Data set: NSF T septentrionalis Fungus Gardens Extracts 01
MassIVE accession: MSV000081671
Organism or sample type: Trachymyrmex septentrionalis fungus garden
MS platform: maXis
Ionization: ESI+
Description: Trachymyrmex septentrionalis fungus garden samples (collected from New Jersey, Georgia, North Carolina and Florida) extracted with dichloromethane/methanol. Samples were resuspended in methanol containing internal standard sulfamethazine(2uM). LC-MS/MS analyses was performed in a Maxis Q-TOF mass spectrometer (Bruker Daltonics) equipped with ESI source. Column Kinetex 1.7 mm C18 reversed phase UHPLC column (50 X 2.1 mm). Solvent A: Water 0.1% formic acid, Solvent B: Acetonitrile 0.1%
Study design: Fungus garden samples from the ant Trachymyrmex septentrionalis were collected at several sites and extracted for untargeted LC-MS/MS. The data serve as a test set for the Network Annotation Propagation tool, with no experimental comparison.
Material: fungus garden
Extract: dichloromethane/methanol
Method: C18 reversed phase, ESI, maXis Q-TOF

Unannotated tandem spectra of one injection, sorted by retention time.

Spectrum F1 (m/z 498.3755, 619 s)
m/z       I
-------------------
207.1163  1000
208.1206  112
241.1026  92
498.3689  140

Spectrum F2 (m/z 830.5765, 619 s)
m/z       I
-------------------
263.1569  19
271.1526  19
277.1177  25
279.1641  24
288.1656  36
295.1169  20
297.1380  21
307.1746  42
309.1158  20
311.2443  28
334.1638  107
335.1725  50
352.1787  114
353.1828  33
389.2289  26
409.2460  20
421.2732  32
575.4865  32
592.2189  21
597.6224  20
622.4157  25
631.2509  21
661.2771  23
692.5596  31
707.4924  25
755.5049  23
756.4943  29
768.5313  31
770.5499  137
771.5410  32
772.4540  22
827.6118  41
828.1364  23
828.5414  26
828.5789  28
830.5718  1000

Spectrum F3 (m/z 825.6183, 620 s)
m/z       I
-------------------
185.1581  60
270.1467  74
277.1412  48
288.1599  134
306.1671  215
307.2050  65
316.1556  118
323.2011  73
332.1511  88
334.1662  822
335.1572  72
335.2006  44
336.1691  61
350.1618  51
351.2103  48
352.1759  1000
353.1776  254
464.2945  68
473.2990  161
473.3375  65
480.3322  65
509.2916  65
510.2696  53
529.3328  94
529.3685  61
530.3667  176
531.3630  60
566.3394  74
622.4034  65
623.3964  57
635.3633  55
645.4933  65
678.4688  84
755.4974  75
770.5359  47
822.6489  58

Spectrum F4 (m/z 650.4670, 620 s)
m/z       I
-------------------
174.1277  72
177.0544  78
192.1494  65
203.1552  72
207.0678  62
213.0750  386
215.0821  72
235.0375  66
245.2289  82
255.1011  75
286.1464  120
289.2203  71
294.1326  67
300.0723  87
368.0948  74
373.2318  91
396.3045  80
398.1995  65
417.3150  72
423.1928  66
461.1624  74
477.3261  140
477.3619  65
497.2827  121
498.2866  83
503.1681  70
535.3250  222
536.3222  207
537.3361  252
538.3401  129
589.4399  325
590.4303  126
592.4437  65
647.4431  574
648.4488  299
650.4669  1000

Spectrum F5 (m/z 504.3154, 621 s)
m/z       I
-------------------
167.9961  96
168.9985  67
169.9866  52
251.0576  62
254.2614  41
268.3006  73
298.3119  65
338.3458  53
376.2100  674
377.2151  211
378.2108  71
403.2286  58
404.2081  1000
405.2126  329
406.1971  78
406.2231  44
418.4025  48

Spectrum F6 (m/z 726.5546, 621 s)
m/z       I
-------------------
195.1023  107
205.1951  105
208.1314  264
210.0725  266
215.0451  203
228.0865  295
248.1299  173
250.1432  872
251.1490  167
263.2044  134
294.1342  1000
295.1275  179
312.1456  156
336.1452  105
340.2129  157
350.1950  226
358.3191  169
369.1966  115
372.2447  140
382.2218  689
400.2339  137
406.2482  110
424.2693  269
425.2717  240
442.2864  269
480.3305  481
514.3552  103
536.3930  219
554.4017  162
555.2899  110
555.4065  130
560.2613  495
562.2711  140
666.5306  590
667.5355  340
668.5169  199

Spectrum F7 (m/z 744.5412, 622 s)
m/z       I
-------------------
233.1819  31
244.1401  65
249.1160  34
251.0969  55
253.1102  66
262.1403  59
305.1731  69
306.1316  33
308.1494  166
309.1564  40
310.1548  32
371.2388  31
411.2016  41
441.3438  30
442.2867  36
461.2760  33
488.3882  28
525.3503  28
563.3888  30
572.3998  69
576.3895  32
599.5333  41
600.5092  72
601.5206  54
632.4145  70
636.4061  35
642.5074  29
666.5234  31
682.5125  41
684.5195  125
685.5385  53
688.5156  31
741.5217  30
742.3954  33
742.5185  111
744.5380  1000

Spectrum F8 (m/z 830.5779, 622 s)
m/z       I
-------------------
217.1113  69
237.1273  53
243.1350  73
247.0969  102
261.2168  59
271.1277  59
310.2858  54
325.1977  73
334.1699  225
335.1661  79
350.1947  65
352.1796  85
354.2759  58
355.1442  74
395.1035  65
403.1793  59
407.2159  63
412.1164  62
440.1708  68
477.3121  87
506.3788  58
575.5073  113
640.4417  63
705.2772  69
705.4990  58
715.4513  57
718.4492  56
719.4829  73
752.5862  68
755.5093  81
770.5538  98
771.5686  130
773.5164  91
827.5928  65
828.5813  107
830.5740  1000

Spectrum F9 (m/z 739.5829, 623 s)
m/z       I
-------------------
244.1335  76
262.1450  114
280.1520  89
288.1246  55
290.1394  143
306.1304  86
308.1490  1000
309.1556  200
599.5051  139
600.5011  59
737.4712  41

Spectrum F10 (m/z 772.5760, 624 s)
m/z       I
-------------------
184.0699  327
215.1624  179
231.1641  238
233.1755  716
249.1324  161
272.0930  206
281.0446  185
285.1083  169
291.2192  264
295.1995  218
309.2415  200
313.2748  179
316.9861  151
352.1436  341
353.2350  185
354.2708  151
363.1929  202
389.2917  185
398.1497  244
406.3186  220
411.2628  202
465.3476  161
482.3639  179
536.0070  157
540.4150  371
546.3638  175
562.5007  224
642.4905  190
680.4626  200
716.3371  208
751.3957  159
770.4037  1000
770.5723  228
770.6573  151
772.5663  232

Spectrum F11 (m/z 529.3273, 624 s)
m/z       I
-------------------
167.9983  65
217.0661  46
237.1755  45
402.2280  438
403.2268  84
404.2220  41
430.2237  1000
431.2270  201
432.2236  165
433.2319  58
527.4586  57

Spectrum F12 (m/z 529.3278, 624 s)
m/z       I
-------------------
167.9950  98
207.2052  41
247.2458  41
263.1764  42
402.2240  471
403.2338  245
404.2238  65
405.2238  46
430.2233  1000
431.2244  283
432.2183  92
526.4585  49

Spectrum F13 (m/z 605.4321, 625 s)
m/z       I
-------------------
175.1099  145
187.1113  123
193.0948  86
215.1735  117
220.1181  106
231.1680  90
237.0586  79
247.1700  94
248.1177  100
260.2401  114
263.1089  115
273.1857  84
274.1036  80
287.2363  310
289.2484  127
310.3189  111
323.3023  115
326.1165  93
326.1599  120
328.2824  91
341.3027  109
343.1422  94
353.2379  85
355.1081  93
362.3353  81
384.2908  87
435.2603  87
442.1372  428
457.3783  86
465.2746  1000
467.2694  108
546.4056  98
602.4376  84
602.4790  134
603.4928  117
605.4288  952

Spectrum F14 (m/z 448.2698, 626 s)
m/z       I
-------------------
167.9937  557
169.9897  136
181.0500  75
191.1760  67
198.1895  66
219.2057  36
220.2126  48
229.1939  65
252.0191  35
252.2352  72
264.8047  62
265.1885  74
282.1813  60
310.1888  62
310.3157  45
311.2926  320
312.3062  91
313.3019  89
336.1569  49
345.7929  42
346.3170  55
366.2512  44
390.3079  60
409.4291  60
414.4134  55
429.3738  74
430.3740  34
433.2473  35
445.2459  70
445.2824  64
445.3656  63
446.3576  66
446.3900  51
446.4320  128
446.4679  73
448.2690  1000

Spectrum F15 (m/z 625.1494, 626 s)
m/z       I
-------------------
175.0160  58
178.1360  89
187.1818  63
201.1640  61
211.0582  55
257.2287  79
269.1637  60
277.0493  61
284.1650  63
288.1072  77
288.1422  57
292.1040  66
299.0755  58
303.2339  107
309.2201  77
321.2817  61
323.1320  56
338.3043  55
346.0350  161
394.2117  72
395.2165  67
409.3924  63
453.2248  57
456.3546  63
458.1653  1000
459.1660  183
460.1647  82
480.1629  70
505.3215  67
523.4245  66
542.4103  58
549.4110  58
567.3524  58
573.5439  66
606.5173  67
622.4421  76

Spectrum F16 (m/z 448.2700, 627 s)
m/z       I
-------------------
167.9953  1000
169.0009  290
169.9885  193
175.1109  62
181.0853  127
197.1358  74
205.2006  108
219.1737  76
225.1634  103
283.2789  62
292.2501  114
308.3299  99
311.2938  612
312.2978  168
326.1485  71
328.2655  55
333.2994  67
337.2523  62
368.3497  63
372.2729  66
373.2670  58
382.4084  68
390.3633  86
399.2168  47
430.2617  63
446.2578  65
448.2711  727

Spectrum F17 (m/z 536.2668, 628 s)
m/z       I
-------------------
187.1529  46
225.1342  172
226.1319  46
251.0465  67
267.2119  50
281.2990  70
282.2773  157
283.2867  74
295.2079  1000
296.2099  353
313.2161  108
320.1341  42
369.2810  72
391.2111  50
406.3308  43

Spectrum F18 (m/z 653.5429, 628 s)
m/z       I
-------------------
175.0685  58
190.0845  75
190.1247  156
192.1392  152
201.9611  52
216.1013  76
218.1140  54
219.1095  80
220.0955  136
223.1446  62
236.1284  233
237.1165  48
238.1056  68
262.1057  1000
263.1093  170
263.9378  46
264.1222  911
265.1230  114
266.1332  48
275.1596  52
280.1177  245
281.1146  63
282.1324  229
293.1850  58
365.1502  56
380.3169  52
397.2681  52
432.2358  76
445.2535  46
492.4642  53
544.3583  287
545.3724  53
596.3797  390
597.3867  174
598.3928  52
651.4265  46

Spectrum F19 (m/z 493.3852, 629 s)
m/z       I
-------------------
178.1342  41
235.1101  43
256.2603  63
269.1343  224
345.1466  45
381.2589  1000
382.2646  215
493.3868  866

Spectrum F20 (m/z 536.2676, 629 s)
m/z       I
-------------------
207.1193  63
211.1494  65
225.1320  88
251.0497  82
261.2215  71
282.2791  173
283.2787  46
295.2086  1000
296.2155  323
297.2084  75
313.2158  80
369.2777  244
370.2815  115

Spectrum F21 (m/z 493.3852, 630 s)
m/z       I
-------------------
173.1336  59
199.9637  50
251.0478  64
269.1344  106
270.1431  64
275.2657  58
284.2938  70
291.8049  43
301.1364  74
341.2822  46
353.1772  52
359.2960  65
368.2137  71
381.2610  1000
382.2544  81
408.3875  74
413.2029  49
420.4262  51
456.9403  54
472.2891  64
491.3918  60
493.3897  716

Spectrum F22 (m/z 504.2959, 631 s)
m/z       I
-------------------
167.9952  1000
168.9980  128
169.9911  64
170.0064  89
176.1489  124
179.1484  85
179.1779  102
179.9988  85
181.1549  96
190.9849  85
191.1773  55
193.1542  66
238.1827  75
245.2294  82
261.0927  92
262.8639  52
263.2305  116
281.2448  57
284.2979  109
303.1753  41
336.2552  118
339.9684  66
345.2586  70
363.7941  118
398.3325  55
406.3551  52
414.3734  42
415.3755  68
416.4125  97
434.4230  58
457.2743  57
474.4581  68
501.3030  79

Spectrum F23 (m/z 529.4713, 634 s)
m/z       I
-------------------
175.0160  442
176.0190  605
185.1359  332
189.1607  532
192.1813  353
195.1334  526
205.1030  421
251.0480  731
260.1634  321
298.1280  600
311.3114  168
322.9849  153
323.0202  142
359.3079  400
364.3231  337
368.1060  326
376.2148  752
377.2191  353
382.3669  242
393.3234  358
404.2065  1000
405.2208  537
416.2249  374
432.2116  758
433.2024  311
440.3819  279
440.4111  384
471.2315  195
493.4366  274
526.4602  284
527.3385  916
527.3933  384

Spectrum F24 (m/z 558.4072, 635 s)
m/z       I
-------------------
179.1519  67
187.1066  42
225.1903  44
230.0906  59
238.0420  43
251.0499  58
278.0961  101
290.2472  39
301.2923  53
306.1291  416
306.1741  44
307.1275  202
308.3038  50
356.2024  43
356.2368  113
373.2177  33
390.2769  33
391.3506  54
392.4025  123
393.3855  48
393.4352  40
404.2316  161
418.3769  38
432.2660  618
433.2651  171
445.4059  51
447.2831  32
449.2806  41
458.2025  53
460.4591  43
469.3064  33
516.3340  38
555.4783  59
556.0814  34
556.4518  33
558.4074  1000

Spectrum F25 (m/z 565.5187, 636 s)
m/z       I
-------------------
174.8464  78
174.8675  147
187.0413  147
207.2048  141
214.9992  135
227.0682  137
240.1279  90
249.2515  141
257.2225  125
267.2669  415
272.1128  166
273.1154  145
282.1412  117
282.2770  669
283.2820  119
299.3057  229
309.3294  256
310.3116  1000
311.3088  237
312.3302  157
327.3404  127
354.2919  80
392.3285  112
397.4127  117
465.3292  147
466.3665  147
495.2631  147
499.4753  100
523.3671  170
529.4979  161
531.5090  121
546.4394  160
563.2396  200
563.4493  82
563.5196  141
565.5259  552

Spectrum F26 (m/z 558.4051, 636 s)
m/z       I
-------------------
171.1222  62
214.0671  68
215.1362  104
230.1012  90
250.0765  135
251.0426  215
277.2207  58
278.0976  117
306.1245  518
308.1380  41
356.2395  101
377.1746  98
384.3604  49
390.1935  59
392.3898  306
393.3916  57
404.2362  88
418.2486  103
420.2559  69
431.2236  41
432.2159  41
432.2637  810
433.2639  328
434.2727  103
437.2365  47
445.4023  41
446.2887  61
484.4193  52
486.3190  66
512.2397  51
519.9690  88
528.3352  57
537.3394  72
556.3588  69
556.3873  73
558.4089  1000

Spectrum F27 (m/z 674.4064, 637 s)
m/z       I
-------------------
167.9921  1000
168.9948  162
169.9919  172
183.1136  169
193.1210  135
213.1632  127
219.1648  176
228.0816  162
245.1169  161
245.2161  189
259.1259  128
265.1722  216
271.1100  123
276.0507  201
287.2423  235
317.1858  167
337.2303  404
344.1049  133
346.1307  230
366.1264  172
396.3400  257
412.1706  147
419.3892  144
431.1470  166
433.4204  194
447.2983  142
504.1545  140
544.2666  128
558.4003  154
568.4734  125
613.5287  125
617.4733  164
618.4733  132
629.3785  139
655.3884  186
671.5126  184

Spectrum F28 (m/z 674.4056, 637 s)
m/z       I
-------------------
167.9944  1000
168.9928  372
169.0654  179
177.0897  457
185.1308  163
192.1448  157
193.1231  260
201.1338  137
201.1648  191
202.1711  126
211.1568  161
216.1803  137
219.2127  119
222.0101  145
239.1800  159
247.1680  151
255.2135  119
265.1760  261
287.2377  182
288.1532  123
309.0875  147
318.0838  144
337.2330  561
396.3406  145
425.3226  173
432.1555  147
439.2065  142
490.4170  123
497.3875  250
508.4507  166
534.3300  204
543.2687  389
629.3754  137
655.3811  231
672.5199  191
674.4089  320

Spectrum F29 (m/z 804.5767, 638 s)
m/z       I
-------------------
215.1640  705
215.2490  188
233.1739  1000
241.1900  191
261.1514  230
262.2054  307
273.2008  356
291.2179  533
313.1119  188
331.2403  221
341.1576  267
349.2487  321
353.2184  249
383.3091  179
406.3139  188
429.2855  288
456.2099  209
482.3737  298
522.3918  195
545.3631  237
565.5638  193
576.3248  177
589.5462  753
634.3282  177
668.4852  198
679.4530  184
702.4774  202
729.1876  186
747.4904  402
772.5716  233
787.4153  200
795.5549  256
801.3862  258
802.0043  270
802.4153  288
802.5336  184

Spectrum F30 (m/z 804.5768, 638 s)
m/z       I
-------------------
177.1371  277
206.1416  545
215.1623  395
233.1749  1000
234.1761  271
253.1439  253
255.1543  250
273.1976  292
299.0610  259
319.7599  349
333.1398  401
345.0976  313
353.2242  271
367.2179  313
371.2358  238
389.2870  374
407.2927  223
465.3523  259
527.3551  286
541.4484  349
544.3658  313
545.3636  259
589.5479  340
598.4414  232
603.4028  274
621.4933  223
638.4975  413
698.5280  268
712.5214  223
717.5643  229
747.4905  539
755.5561  235
772.5891  232
801.5655  349
802.2468  259
803.0743  325
